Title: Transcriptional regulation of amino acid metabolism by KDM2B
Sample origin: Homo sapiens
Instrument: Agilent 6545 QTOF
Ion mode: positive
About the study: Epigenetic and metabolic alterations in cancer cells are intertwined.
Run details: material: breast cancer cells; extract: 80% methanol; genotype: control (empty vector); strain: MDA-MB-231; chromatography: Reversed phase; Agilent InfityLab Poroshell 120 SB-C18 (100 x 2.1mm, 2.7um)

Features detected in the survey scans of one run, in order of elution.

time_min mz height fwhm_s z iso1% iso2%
10.24 374.2163 2.0e5 64 1 27 -
10.25 903.4483 2.5e5 4 2 80 -
10.25 402.2479 2.1e5 42 - - -
10.26 229.1904 2.0e5 4 - - -
10.27 249.2428 2.4e5 23 2 27 -
10.28 111.1168 1.4e6 5 - - -
10.28 425.7842 4.5e5 5 2 42 -
10.28 143.1427 3.5e5 4 - - -
10.28 340.2587 2.0e5 5 2 45 -
10.29 129.1271 2.2e5 7 - - -
10.31 362.2159 4.6e5 19 - - -
10.31 334.1848 3.8e5 11 1 19 -
10.31 126.1276 2.9e5 10 - - -
10.31 214.1907 2.8e5 9 - - -
10.32 136.0213 2.8e5 21 - - -
10.33 335.0091 2.0e5 4 - - -
10.36 200.1831 2.2e5 20 - - -
10.36 632.3576 2.1e5 5 - - -
10.36 139.1113 1.8e5 14 - - -
10.39 392.2267 2.8e5 18 1 26 -
10.39 423.2743 2.7e5 5 2 39 -
10.39 203.1272 1.8e5 9 - - -
10.40 420.2576 3.9e5 3 1 22 -
10.41 241.2030 5.2e5 5 2 24 -
10.41 177.1479 3.8e5 4 - - -
10.42 456.1241 1.3e6 6 1 17 7
10.42 104.1071 5.0e5 142 - - -
10.42 123.0551 3.0e5 97 - - -
10.42 222.2060 2.0e5 5 - - -
10.44 783.4061 9.2e5 4 3 135 -
10.44 258.1694 2.0e5 6 - - -
10.44 304.1746 1.9e5 8 - - -
10.46 420.3186 3.1e5 86 - - -
10.46 264.1433 2.8e5 5 - - -
10.50 394.2063 3.3e5 5 1 16 -
10.50 233.1643 2.0e5 6 - - -
10.53 285.2159 1.9e5 11 - - -
10.54 528.1455 1.9e5 5 1 34 -
10.54 203.1207 1.8e5 4 - - -
10.54 735.3602 1.7e5 5 3 116 -
